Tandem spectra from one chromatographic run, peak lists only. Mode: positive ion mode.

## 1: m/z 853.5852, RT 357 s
m_z = [853.5849,851.5511,850.5892,850.5092,849.6234,553.3403,487.3486,184.0731,153.0947,123.0785]
int = [100,2,1,1,1,1,1,2,1,1]

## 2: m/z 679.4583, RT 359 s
m_z = [679.4590,677.4604,677.4207,677.3611,360.2262,359.2189,341.2148,275.1908,209.1187,185.0253]
int = [100,6,7,7,6,14,8,5,5,5]

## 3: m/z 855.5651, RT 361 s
m_z = [855.5648,853.5905,852.6144,852.5463,851.6196,851.5697,479.2979,89.0600]
int = [100,45,3,2,4,5,1,2]

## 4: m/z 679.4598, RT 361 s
m_z = [679.4617,677.4756,677.3661,661.4402,385.1770,359.2276,341.2135,293.2093,189.1096,95.0879]
int = [100,2,1,1,1,1,2,1,1,1]

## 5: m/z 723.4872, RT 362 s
m_z = [723.4865,721.5195,721.4703,721.4084,720.5251,719.5374,385.1768,184.0718]
int = [100,1,1,1,1,1,1,1]

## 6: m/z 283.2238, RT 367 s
m_z = [283.2236,267.0818,183.1003,183.0790,177.0024,176.1539,175.1095,159.0749,97.0970,83.0728]
int = [100,7,8,9,7,12,8,7,8,8]

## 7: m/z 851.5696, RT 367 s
m_z = [851.5724,849.5483,849.4694,847.6045,847.5604,847.4699,776.5414,691.4372,663.4074,401.1989]
int = [100,6,5,4,4,6,2,3,2,2]

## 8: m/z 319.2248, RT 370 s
m_z = [319.2218,317.2074,299.1420,295.6925,285.2188,243.1937,221.1236,151.0971,141.0889,118.0733]
int = [100,13,6,7,5,5,7,7,5,7]

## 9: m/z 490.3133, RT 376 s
m_z = [490.3124,488.3173,487.7999,487.3131,413.3226,177.1111,141.1629,133.0874,89.0580,85.0999]
int = [100,8,6,11,12,6,8,11,8,5]

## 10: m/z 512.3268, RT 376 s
m_z = [512.3243,510.3481,509.8119,509.3150,435.3684,177.1114,141.1643,99.1152,89.0622,85.1021]
int = [100,5,4,12,5,6,5,3,7,4]

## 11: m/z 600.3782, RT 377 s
m_z = [600.3792,598.3954,598.2955,597.8900,597.3792,597.2999,276.1588,177.1097,133.0863,89.0604]
int = [100,6,5,9,15,8,5,5,6,11]

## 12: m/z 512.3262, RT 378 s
m_z = [512.3250,510.3455,509.8270,509.3171,221.1366,188.1014,177.1096,133.0850,124.0794,89.0599]
int = [100,3,6,11,5,3,4,9,4,8]

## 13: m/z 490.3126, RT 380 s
m_z = [490.3118,488.3080,487.8082,487.3048,479.3151,413.3244,177.1130,155.0986,133.0849,89.0594]
int = [100,6,8,12,3,7,6,6,9,12]

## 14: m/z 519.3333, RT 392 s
m_z = [519.3324,517.3719,516.3624,516.3295,177.1081,133.0840,117.0890,99.1165,85.1017]
int = [100,89,3,4,4,6,4,3,8]

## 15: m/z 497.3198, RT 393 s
m_z = [497.3202,495.8194,495.3223,494.8174,494.3162,159.1049,141.1655,133.0847,89.0605,85.1026]
int = [100,7,21,4,5,3,2,6,4,4]

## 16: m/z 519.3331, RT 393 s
m_z = [519.3307,517.3698,517.3301,516.3787,221.1358,177.1107,141.1626,133.0859,117.0923,89.0617]
int = [100,76,26,7,4,4,7,7,4,3]

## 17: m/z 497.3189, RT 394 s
m_z = [497.3229,495.5465,495.3250,494.8054,494.3113,279.2249,177.1115,99.0947,89.0597,85.1029]
int = [100,3,32,5,6,3,3,3,8,4]

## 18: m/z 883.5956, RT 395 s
m_z = [883.5969,881.6264,881.5729,881.5275,880.6090,879.7170,879.6092,879.4819,321.2395,89.0587]
int = [100,3,4,2,2,1,3,1,1,1]

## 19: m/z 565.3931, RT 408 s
m_z = [563.3694,562.3873,215.1464,208.1347,186.1243,179.1155,175.1323,157.1023,141.1621,117.0934]
int = [49,70,39,46,46,100,36,59,43,32]

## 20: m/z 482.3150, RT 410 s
m_z = [482.3125,480.3136,479.8031,479.3092,465.3786,223.0677,187.1491,177.1110,133.0842,85.1036]
int = [100,8,5,14,4,5,4,5,12,4]

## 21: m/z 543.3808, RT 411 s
m_z = [543.3882,541.3663,540.3503,389.2495,233.1763,186.1251,175.1329,157.1045,117.0903,81.0315]
int = [35,43,37,43,42,91,58,45,100,42]

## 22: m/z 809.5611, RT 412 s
m_z = [809.5601,807.5211,806.6086,806.5550,806.5061,805.5845,470.3049,395.3173,355.2789,184.0670]
int = [100,1,1,1,1,1,1,1,1,1]

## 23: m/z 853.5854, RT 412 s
m_z = [853.5854,851.5732,851.4882,850.6353,849.6355,849.5431,525.3156,475.3088,184.0700,117.0926]
int = [100,2,1,1,2,2,1,1,1,1]

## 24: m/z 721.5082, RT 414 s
m_z = [721.5073,719.4899,719.4318,718.5548,718.4460,704.4344,506.3204,465.3647,184.0728,117.0864]
int = [100,2,4,1,1,1,1,1,2,1]

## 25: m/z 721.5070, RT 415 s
m_z = [721.5073,719.5803,719.4329,718.5474,717.5836,704.4004,184.0745]
int = [100,1,2,1,1,1,1]

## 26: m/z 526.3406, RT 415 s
m_z = [526.3402,524.3398,523.8279,515.3525,308.2222,254.1472,221.1378,177.1128,133.0867,89.0597]
int = [100,3,3,3,2,3,3,3,6,6]

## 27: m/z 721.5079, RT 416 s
m_z = [721.5067,719.4406,718.5551,718.4637,718.4361,465.3328,465.3053,184.0749,167.1218,145.1008]
int = [100,2,1,1,1,2,1,3,1,1]

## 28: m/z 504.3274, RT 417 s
m_z = [504.3275,502.3820,501.8286,501.3729,493.3275,465.3318,188.1039,166.0883,133.0842,89.0596]
int = [100,11,4,24,3,3,3,3,4,8]

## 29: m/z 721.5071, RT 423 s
m_z = [721.5077,719.4377]
int = [100,1]

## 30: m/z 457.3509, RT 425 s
m_z = [457.3509,455.3518,440.3557,439.3566,437.3406,422.3509,421.3478,175.1525,173.1352,149.1346]
int = [100,23,1,7,3,2,4,1,1,1]
